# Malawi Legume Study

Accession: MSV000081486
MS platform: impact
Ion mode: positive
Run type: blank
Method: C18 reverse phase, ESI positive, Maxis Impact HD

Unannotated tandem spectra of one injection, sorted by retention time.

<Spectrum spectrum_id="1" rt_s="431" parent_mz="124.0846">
<mzs>83.065 84.045 116.973 124.087</mzs>
<intensities>26 9 6 999</intensities>
</Spectrum>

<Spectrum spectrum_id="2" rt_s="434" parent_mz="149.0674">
<mzs>91.043 105.013 105.036 124.073</mzs>
<intensities>451 247 999 311</intensities>
</Spectrum>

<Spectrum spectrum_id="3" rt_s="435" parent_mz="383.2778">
<mzs>123.119 133.969 153.082 155.964 173.027 181.088 208.907 221.138 349.713 359.337 365.323 377.877 381.288 383.276</mzs>
<intensities>57 85 85 88 71 79 52 90 96 66 85 63 107 999</intensities>
</Spectrum>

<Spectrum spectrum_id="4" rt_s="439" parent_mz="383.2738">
<mzs>95.084 124.121 132.986 184.885 223.089 224.061 258.928 319.161 322.164 365.212 368.192 381.093 381.201 383.277</mzs>
<intensities>88 81 75 78 62 55 81 62 85 62 65 68 81 999</intensities>
</Spectrum>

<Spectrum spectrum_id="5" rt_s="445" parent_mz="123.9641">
<mzs>81.061 83.059 84.055 85.076 107.050</mzs>
<intensities>999 515 817 817 817</intensities>
</Spectrum>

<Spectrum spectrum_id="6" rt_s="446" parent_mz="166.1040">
<mzs>81.041 107.064 124.087 125.081 126.080 148.090</mzs>
<intensities>41 32 999 109 32 37</intensities>
</Spectrum>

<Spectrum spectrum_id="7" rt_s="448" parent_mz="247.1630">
<mzs>80.950 84.056 124.088 125.090 137.983 138.971 162.895 165.112 180.023 180.059 185.135 189.117 206.141 232.105</mzs>
<intensities>84 72 999 128 53 62 75 69 78 103 100 59 169 75</intensities>
</Spectrum>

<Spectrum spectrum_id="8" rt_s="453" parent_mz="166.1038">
<mzs>81.043 82.027 82.047 84.960 85.040 98.043 107.059 108.053 124.086 125.073 125.086 137.089 148.090 151.014</mzs>
<intensities>44 46 58 77 73 41 84 46 999 82 108 55 91 58</intensities>
</Spectrum>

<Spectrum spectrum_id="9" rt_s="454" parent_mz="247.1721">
<mzs>87.097 124.086 134.974 148.084 165.113 174.022 181.103 206.137 219.986 223.021 224.209 228.125 229.109 247.170</mzs>
<intensities>56 999 65 91 82 47 54 37 89 65 101 70 37 154</intensities>
</Spectrum>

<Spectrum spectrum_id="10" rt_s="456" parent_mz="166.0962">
<mzs>83.056 84.044 107.054 110.060 121.106 123.070 124.087 125.081 148.083 150.072 166.096</mzs>
<intensities>49 71 59 43 41 33 916 220 45 43 999</intensities>
</Spectrum>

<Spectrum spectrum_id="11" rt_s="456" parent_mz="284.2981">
<mzs>87.046 88.077 116.974 126.947 136.055 149.070 158.098 163.148 195.140 208.889 216.922 265.139 267.205 284.294</mzs>
<intensities>60 113 68 52 55 63 55 68 71 63 58 87 50 999</intensities>
</Spectrum>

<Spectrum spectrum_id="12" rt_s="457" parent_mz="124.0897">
<mzs>80.047 83.062 115.966 124.087</mzs>
<intensities>14 14 9 999</intensities>
</Spectrum>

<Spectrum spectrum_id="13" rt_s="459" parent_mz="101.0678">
<mzs>83.088 98.009 101.071</mzs>
<intensities>125 71 999</intensities>
</Spectrum>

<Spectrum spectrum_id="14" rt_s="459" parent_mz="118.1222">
<mzs>116.958 117.035 117.955 118.087 118.123</mzs>
<intensities>72 77 58 999 133</intensities>
</Spectrum>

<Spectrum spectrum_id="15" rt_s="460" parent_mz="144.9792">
<mzs>85.035 104.043 116.971 117.959 121.967 122.971 131.960</mzs>
<intensities>135 70 122 83 999 77 74</intensities>
</Spectrum>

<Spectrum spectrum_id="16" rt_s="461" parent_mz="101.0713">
<mzs>83.086 101.073</mzs>
<intensities>56 999</intensities>
</Spectrum>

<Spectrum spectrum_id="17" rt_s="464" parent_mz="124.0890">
<mzs>83.059 107.059 124.087</mzs>
<intensities>11 12 999</intensities>
</Spectrum>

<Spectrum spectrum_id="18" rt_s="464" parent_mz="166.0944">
<mzs>83.060 84.960 102.971 107.057 109.079 119.949 120.083 124.066 124.087 125.081 148.085 150.078</mzs>
<intensities>67 47 61 73 36 55 32 61 999 85 146 47</intensities>
</Spectrum>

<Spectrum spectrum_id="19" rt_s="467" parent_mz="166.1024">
<mzs>86.051 107.061 108.060 109.075 124.086 125.064 125.110 139.100 149.080</mzs>
<intensities>40 108 51 45 999 85 33 36 34</intensities>
</Spectrum>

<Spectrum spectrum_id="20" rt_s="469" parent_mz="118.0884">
<mzs>94.941 105.045 118.087</mzs>
<intensities>96 77 999</intensities>
</Spectrum>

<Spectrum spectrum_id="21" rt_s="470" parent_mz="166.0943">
<mzs>81.044 83.061 84.043 107.064 109.046 121.075 124.087 125.090 126.066 141.088 148.086 148.118 149.091 166.098</mzs>
<intensities>36 36 31 39 30 45 890 92 89 33 79 50 61 999</intensities>
</Spectrum>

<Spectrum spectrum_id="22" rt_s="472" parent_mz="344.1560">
<mzs>75.045 105.004 105.023 105.035 148.007 161.021 163.075 197.069 218.937 254.114 264.106 272.145 286.161 296.114</mzs>
<intensities>63 86 73 145 63 76 999 82 105 89 89 59 92 63</intensities>
</Spectrum>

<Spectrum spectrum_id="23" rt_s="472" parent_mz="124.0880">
<mzs>82.066 83.060 84.049 124.087</mzs>
<intensities>13 25 10 999</intensities>
</Spectrum>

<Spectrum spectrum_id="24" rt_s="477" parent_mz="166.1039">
<mzs>83.059 85.040 107.057 108.068 124.087 125.072 125.087 132.080 132.979 148.086</mzs>
<intensities>59 34 34 74 999 186 187 31 37 85</intensities>
</Spectrum>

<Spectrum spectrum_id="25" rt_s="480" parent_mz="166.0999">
<mzs>81.044 82.027 84.043 84.062 120.084 124.019 124.087 125.069 125.086 125.986 133.066 148.089 151.006 166.100</mzs>
<intensities>20 19 31 23 26 31 578 58 77 23 30 50 18 999</intensities>
</Spectrum>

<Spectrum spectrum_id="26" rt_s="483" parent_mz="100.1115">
<mzs>76.931 83.086 88.003 97.009 100.114</mzs>
<intensities>146 164 327 370 999</intensities>
</Spectrum>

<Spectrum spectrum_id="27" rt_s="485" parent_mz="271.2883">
<mzs>124.087 134.020 148.088 150.068 183.091 184.081 197.075 228.123 230.137 231.123 253.139 256.121 269.148 271.287</mzs>
<intensities>178 178 627 155 209 170 178 186 999 163 163 201 217 557</intensities>
</Spectrum>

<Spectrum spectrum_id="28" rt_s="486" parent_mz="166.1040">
<mzs>83.064 104.988 107.066 123.091 124.086 125.087 146.078 148.085 151.060</mzs>
<intensities>75 42 58 30 999 143 43 101 39</intensities>
</Spectrum>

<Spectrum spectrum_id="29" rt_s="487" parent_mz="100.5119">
<mzs>83.087 96.994</mzs>
<intensities>999 232</intensities>
</Spectrum>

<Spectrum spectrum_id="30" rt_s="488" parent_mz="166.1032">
<mzs>83.060 107.056 122.074 124.088 125.088 148.095 149.084</mzs>
<intensities>36 39 38 999 44 42 31</intensities>
</Spectrum>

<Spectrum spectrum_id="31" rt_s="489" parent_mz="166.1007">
<mzs>81.044 124.063 124.088 125.077 126.074 148.066 148.088 150.067 150.093 166.099</mzs>
<intensities>23 28 708 81 22 24 114 56 24 999</intensities>
</Spectrum>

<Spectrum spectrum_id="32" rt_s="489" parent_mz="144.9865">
<mzs>85.042 98.950 103.958 118.973 120.969 121.965 131.960 135.994</mzs>
<intensities>72 47 38 38 34 999 167 39</intensities>
</Spectrum>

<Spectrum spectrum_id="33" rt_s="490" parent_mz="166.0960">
<mzs>81.042 84.048 107.062 124.088 125.087 126.077 127.084 148.088 166.099</mzs>
<intensities>53 52 58 671 30 24 21 53 999</intensities>
</Spectrum>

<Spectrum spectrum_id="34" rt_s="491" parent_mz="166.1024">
<mzs>84.046 124.087 125.074 148.088 149.106 150.069 151.009 166.101</mzs>
<intensities>63 733 58 84 24 50 32 999</intensities>
</Spectrum>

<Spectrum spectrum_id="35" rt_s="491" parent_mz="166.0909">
<mzs>80.951 83.059 123.092 124.088 125.074 148.086 149.085 151.010</mzs>
<intensities>44 42 35 999 129 206 36 36</intensities>
</Spectrum>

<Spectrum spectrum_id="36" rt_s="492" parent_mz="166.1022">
<mzs>92.108 124.088 125.083 138.106 148.087 166.099</mzs>
<intensities>46 823 174 31 145 999</intensities>
</Spectrum>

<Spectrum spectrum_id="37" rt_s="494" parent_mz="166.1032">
<mzs>84.046 108.059 120.071 121.094 124.088 125.082 126.066 148.086 149.052 149.107 150.101 166.099</mzs>
<intensities>39 25 28 40 806 61 40 55 25 27 25 999</intensities>
</Spectrum>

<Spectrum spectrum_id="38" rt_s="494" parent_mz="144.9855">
<mzs>85.042 104.045 121.967 131.962 144.983</mzs>
<intensities>43 92 999 123 174</intensities>
</Spectrum>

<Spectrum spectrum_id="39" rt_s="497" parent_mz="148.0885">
<mzs>87.016 105.036 105.953 123.965 133.062 134.937 148.088</mzs>
<intensities>75 169 43 999 43 43 410</intensities>
</Spectrum>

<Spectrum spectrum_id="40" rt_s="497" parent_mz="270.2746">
<mzs>94.933 130.125 132.058 135.003 146.074 172.087 210.069 211.045 224.831 226.118 227.144 230.145 231.132 254.105</mzs>
<intensities>303 329 367 329 303 746 303 329 430 392 316 999 455 405</intensities>
</Spectrum>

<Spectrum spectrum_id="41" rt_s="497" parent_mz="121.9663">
<mzs>79.056 82.066 95.058 121.967</mzs>
<intensities>204 182 102 999</intensities>
</Spectrum>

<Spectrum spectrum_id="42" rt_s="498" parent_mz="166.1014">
<mzs>83.059 107.062 107.970 108.087 123.092 124.088 125.074 125.096 148.088 166.100</mzs>
<intensities>37 49 34 46 39 911 57 30 129 999</intensities>
</Spectrum>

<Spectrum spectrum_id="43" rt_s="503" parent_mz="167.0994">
<mzs>85.040 124.088 125.073 125.091 150.069 167.098</mzs>
<intensities>63 999 87 102 32 156</intensities>
</Spectrum>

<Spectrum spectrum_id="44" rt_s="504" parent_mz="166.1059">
<mzs>82.948 83.038 84.036 123.092 124.089 125.073 148.087 149.091 150.067</mzs>
<intensities>34 79 34 63 999 113 107 38 32</intensities>
</Spectrum>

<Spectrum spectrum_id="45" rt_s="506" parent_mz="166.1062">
<mzs>83.063 84.045 85.054 124.088 125.079 148.089 149.074</mzs>
<intensities>85 45 41 999 79 176 32</intensities>
</Spectrum>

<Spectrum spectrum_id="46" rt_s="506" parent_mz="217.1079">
<mzs>133.075 136.088 160.093 217.109</mzs>
<intensities>58 64 58 999</intensities>
</Spectrum>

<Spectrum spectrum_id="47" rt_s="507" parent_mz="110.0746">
<mzs>88.006 97.012 98.016 106.017 110.073</mzs>
<intensities>120 234 61 291 999</intensities>
</Spectrum>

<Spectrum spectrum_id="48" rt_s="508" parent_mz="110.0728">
<mzs>87.006 88.006 96.880 106.018 110.073</mzs>
<intensities>66 166 44 126 999</intensities>
</Spectrum>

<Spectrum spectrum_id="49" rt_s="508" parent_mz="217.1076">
<mzs>80.950 90.972 112.089 148.019 150.076 175.053 200.092 201.080 217.105</mzs>
<intensities>137 82 52 47 44 47 44 126 999</intensities>
</Spectrum>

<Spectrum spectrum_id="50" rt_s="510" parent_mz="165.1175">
<mzs>80.948 83.061 107.058 118.061 119.974 123.944 124.086 124.106 125.071 138.090 147.094 148.056 148.085 158.876</mzs>
<intensities>37 97 97 34 34 76 999 67 55 53 39 51 223 51</intensities>
</Spectrum>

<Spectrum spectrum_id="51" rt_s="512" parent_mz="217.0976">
<mzs>80.947 90.977 151.939 174.087 174.105 176.072 176.103 199.076 200.110 214.086</mzs>
<intensities>999 473 368 368 473 298 386 473 298 368</intensities>
</Spectrum>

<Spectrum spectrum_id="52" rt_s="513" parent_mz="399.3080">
<mzs>80.948 116.992 140.064 184.895 185.893 209.080 210.087 295.189 296.290 340.168 351.074 397.296 397.393 399.309</mzs>
<intensities>50 64 48 121 59 100 94 55 52 114 55 100 64 999</intensities>
</Spectrum>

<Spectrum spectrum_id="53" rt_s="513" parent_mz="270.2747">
<mzs>104.991 111.039 123.116 132.063 132.988 149.069 158.965 201.997 212.113 230.141 231.120 242.105 242.285 270.278</mzs>
<intensities>90 81 60 72 78 72 78 78 96 159 170 123 66 999</intensities>
</Spectrum>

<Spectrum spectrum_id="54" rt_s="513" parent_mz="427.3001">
<mzs>85.868 114.127 158.965 184.885 187.014 203.044 207.064 221.008 287.215 312.838 320.861 425.210 425.294 427.305</mzs>
<intensities>70 84 96 107 90 107 76 82 107 152 93 101 93 999</intensities>
</Spectrum>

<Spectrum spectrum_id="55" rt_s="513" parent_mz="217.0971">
<mzs>80.947 87.976 90.978 175.077 188.114</mzs>
<intensities>702 324 999 378 324</intensities>
</Spectrum>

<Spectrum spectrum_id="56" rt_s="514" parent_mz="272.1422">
<mzs>97.070 122.110 124.084 135.001 148.083 149.069 184.890 230.146 231.151 232.131 254.247 270.205 270.279</mzs>
<intensities>116 109 143 58 133 68 65 292 85 102 61 95 999</intensities>
</Spectrum>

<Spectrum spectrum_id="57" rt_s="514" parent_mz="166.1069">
<mzs>83.060 107.059 124.048 124.086 125.073 148.086</mzs>
<intensities>48 35 31 999 83 78</intensities>
</Spectrum>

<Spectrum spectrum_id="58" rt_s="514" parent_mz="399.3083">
<mzs>123.114 133.084 184.897 222.110 271.119 274.181 284.917 353.245 354.787 354.915 359.989 382.157 397.285 399.307</mzs>
<intensities>76 92 80 72 112 60 49 74 58 65 63 49 152 999</intensities>
</Spectrum>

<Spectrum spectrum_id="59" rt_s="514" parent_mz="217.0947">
<mzs>80.950 111.040 133.072 135.104 136.102 137.064 151.939 160.984 174.103 176.056 176.115 186.098 189.133 199.026</mzs>
<intensities>718 749 905 531 780 624 593 562 531 500 999 780 843 686</intensities>
</Spectrum>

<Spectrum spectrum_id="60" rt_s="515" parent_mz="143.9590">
<mzs>85.040 103.953 117.977 121.966 131.959</mzs>
<intensities>40 53 31 999 213</intensities>
</Spectrum>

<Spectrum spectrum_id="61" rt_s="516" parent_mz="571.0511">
<mzs>117.090 162.908 184.890 186.121 215.157 248.163 337.096 436.803 544.714 568.578 569.413 569.461 569.549 571.051</mzs>
<intensities>164 97 117 162 95 78 86 82 93 237 97 88 97 999</intensities>
</Spectrum>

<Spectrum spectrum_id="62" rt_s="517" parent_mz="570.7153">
<mzs>117.091 118.092 184.888 186.126 200.952 273.191 300.289 322.198 331.204 342.779 371.243 424.747 568.575 570.720</mzs>
<intensities>165 53 52 158 52 63 53 45 48 63 78 45 104 999</intensities>
</Spectrum>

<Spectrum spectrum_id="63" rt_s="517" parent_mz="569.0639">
<mzs>117.092 135.005 186.122 208.124 226.947 229.154 244.166 267.171 291.214 309.322 331.210 352.808 398.949 447.301</mzs>
<intensities>999 467 345 318 486 355 504 327 290 318 345 280 345 579</intensities>
</Spectrum>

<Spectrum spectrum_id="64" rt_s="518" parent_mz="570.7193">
<mzs>117.093 184.887 186.120 191.013 233.176 244.172 302.213 313.206 399.921 567.855 568.311 568.402 568.554 570.715</mzs>
<intensities>77 75 158 90 61 56 66 116 58 54 60 54 54 999</intensities>
</Spectrum>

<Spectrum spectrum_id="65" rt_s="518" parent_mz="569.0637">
<mzs>81.032 90.982 117.091 140.067 175.127 186.119 226.954 228.821 273.186 282.273 430.910 545.461 563.387 566.569</mzs>
<intensities>999 721 930 569 971 611 888 694 763 541 611 694 541 874</intensities>
</Spectrum>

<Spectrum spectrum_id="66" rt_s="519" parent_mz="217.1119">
<mzs>80.946 82.942 120.077 148.085 160.092 192.999</mzs>
<intensities>999 313 323 242 262 222</intensities>
</Spectrum>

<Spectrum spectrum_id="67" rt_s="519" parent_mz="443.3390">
<mzs>128.953 184.888 190.029 195.967 203.173 224.089 226.954 231.934 325.120 326.990 399.234 401.920 441.316 443.338</mzs>
<intensities>77 201 83 75 89 92 80 80 80 98 86 77 141 999</intensities>
</Spectrum>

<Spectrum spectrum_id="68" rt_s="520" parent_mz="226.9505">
<mzs>85.097 90.976 105.004 116.975 117.977 156.997 158.963 184.980 186.085 186.110 196.078 208.767 211.097 226.948</mzs>
<intensities>104 999 65 60 57 65 525 104 88 65 44 107 55 81</intensities>
</Spectrum>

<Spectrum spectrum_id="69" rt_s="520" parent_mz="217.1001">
<mzs>80.947 90.976 119.061 129.978 146.057 159.084 186.088 194.955 199.060 201.113 201.140 217.104</mzs>
<intensities>99 88 60 55 66 58 110 66 80 52 91 999</intensities>
</Spectrum>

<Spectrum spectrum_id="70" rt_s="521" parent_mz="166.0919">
<mzs>80.051 81.045 99.135 107.060 124.086 125.083 148.087 149.078 150.055 151.022</mzs>
<intensities>37 58 32 83 999 176 133 44 30 43</intensities>
</Spectrum>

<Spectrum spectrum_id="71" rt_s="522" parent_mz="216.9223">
<mzs>80.948 88.010 134.069 135.055 135.925 148.069 157.077 157.098 175.067 175.103 176.082 177.106 200.090 215.092</mzs>
<intensities>999 248 152 144 144 256 232 168 144 152 136 232 288 264</intensities>
</Spectrum>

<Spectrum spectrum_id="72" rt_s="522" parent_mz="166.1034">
<mzs>83.060 107.058 124.087 125.084 126.073 148.087 149.085</mzs>
<intensities>63 35 999 146 33 73 45</intensities>
</Spectrum>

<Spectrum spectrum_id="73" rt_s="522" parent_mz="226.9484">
<mzs>80.949 85.102 90.976 116.972 117.977 158.960 161.973 169.029 184.201 190.016 212.098 226.952</mzs>
<intensities>65 118 999 62 72 672 147 85 88 92 52 62</intensities>
</Spectrum>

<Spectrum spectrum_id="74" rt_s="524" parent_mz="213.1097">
<mzs>113.072 133.923 146.081 173.097 198.119 213.111</mzs>
<intensities>87 60 60 94 53 999</intensities>
</Spectrum>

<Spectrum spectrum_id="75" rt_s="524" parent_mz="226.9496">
<mzs>90.977 91.981 108.991 133.974 135.989 143.958 145.074 158.962 159.958 161.094 184.028 184.985 186.085 199.102</mzs>
<intensities>999 87 84 78 64 62 49 215 67 49 47 84 47 51</intensities>
</Spectrum>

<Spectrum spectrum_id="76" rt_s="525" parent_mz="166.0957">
<mzs>84.046 107.061 123.081 124.086 125.084 148.091 166.097</mzs>
<intensities>34 46 34 782 140 72 999</intensities>
</Spectrum>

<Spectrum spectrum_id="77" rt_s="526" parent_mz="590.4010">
<mzs>81.032 117.090 157.106 186.121 216.924 244.170 320.861 371.259 388.862 587.474 587.549 588.380 588.550 590.404</mzs>
<intensities>169 146 117 76 111 66 75 68 82 131 999 153 613 943</intensities>
</Spectrum>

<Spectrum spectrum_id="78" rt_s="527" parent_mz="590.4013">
<mzs>117.092 135.093 175.132 186.124 215.148 244.164 325.220 337.098 576.577 587.411 587.549 588.390 588.550 590.403</mzs>
<intensities>70 47 77 48 51 88 62 64 60 59 999 58 716 865</intensities>
</Spectrum>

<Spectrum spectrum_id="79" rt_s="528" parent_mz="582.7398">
<mzs>81.029 87.045 117.092 175.132 186.126 191.104 235.965 246.937 263.162 270.990 337.111 357.155 505.287 568.421</mzs>
<intensities>388 356 999 452 445 216 280 299 274 229 261 223 235 223</intensities>
</Spectrum>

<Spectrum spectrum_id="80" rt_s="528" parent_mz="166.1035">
<mzs>84.044 107.058 108.061 108.891 123.097 124.061 124.086 125.067 125.089 148.085 149.080</mzs>
<intensities>51 111 70 43 33 69 999 89 143 258 66</intensities>
</Spectrum>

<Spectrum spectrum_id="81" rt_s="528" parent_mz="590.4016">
<mzs>81.033 117.091 157.103 175.134 186.125 215.147 247.829 264.263 429.277 587.482 587.548 588.380 588.551 590.404</mzs>
<intensities>101 80 49 70 50 49 68 46 46 57 951 66 482 999</intensities>
</Spectrum>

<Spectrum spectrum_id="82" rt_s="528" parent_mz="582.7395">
<mzs>81.029 99.081 117.088 133.991 186.125 195.972 226.955 241.226 244.136 244.163 263.961 492.840 572.418 580.277</mzs>
<intensities>376 376 634 399 835 999 517 435 376 670 576 435 423 423</intensities>
</Spectrum>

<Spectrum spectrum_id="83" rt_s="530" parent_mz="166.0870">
<mzs>81.043 83.061 84.046 109.072 119.971 121.081 124.086 125.067 125.082 148.086 149.086</mzs>
<intensities>37 135 42 33 48 36 999 89 141 127 48</intensities>
</Spectrum>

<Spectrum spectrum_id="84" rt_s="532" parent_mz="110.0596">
<mzs>83.061 84.043 88.000 89.006 96.987 97.009 106.000 106.012 107.012</mzs>
<intensities>216 209 298 268 276 999 216 477 201</intensities>
</Spectrum>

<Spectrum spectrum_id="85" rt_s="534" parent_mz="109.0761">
<mzs>108.059 108.078 109.076 109.098</mzs>
<intensities>60 69 999 57</intensities>
</Spectrum>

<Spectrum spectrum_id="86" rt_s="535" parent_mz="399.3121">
<mzs>80.949 82.944 147.014 163.009 184.881 190.904 251.914 284.816 285.091 295.892 367.998 397.285 397.328 399.307</mzs>
<intensities>70 38 64 38 48 101 46 40 38 66 46 56 46 999</intensities>
</Spectrum>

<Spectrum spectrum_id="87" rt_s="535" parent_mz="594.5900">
<mzs>117.089 158.960 168.042 236.239 254.249 264.264 265.267 282.276 320.870 337.115 558.563 576.571 577.577 578.597</mzs>
<intensities>153 136 106 583 134 472 327 195 165 115 165 999 256 110</intensities>
</Spectrum>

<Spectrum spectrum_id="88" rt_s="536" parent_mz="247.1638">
<mzs>104.006 124.086 125.089 148.086 150.052 201.138 206.140 207.141 230.144</mzs>
<intensities>45 999 137 36 41 34 46 34 40</intensities>
</Spectrum>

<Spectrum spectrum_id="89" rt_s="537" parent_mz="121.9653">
<mzs>121.081 121.944 121.966 122.071 122.095</mzs>
<intensities>43 51 999 49 398</intensities>
</Spectrum>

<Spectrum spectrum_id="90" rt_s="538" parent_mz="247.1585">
<mzs>83.065 92.971 124.086 125.090 153.143 165.116 169.118 189.112 206.140</mzs>
<intensities>34 30 999 100 49 62 32 92 145</intensities>
</Spectrum>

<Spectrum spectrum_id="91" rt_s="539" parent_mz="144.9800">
<mzs>121.965 123.966 131.963 144.982</mzs>
<intensities>999 45 106 301</intensities>
</Spectrum>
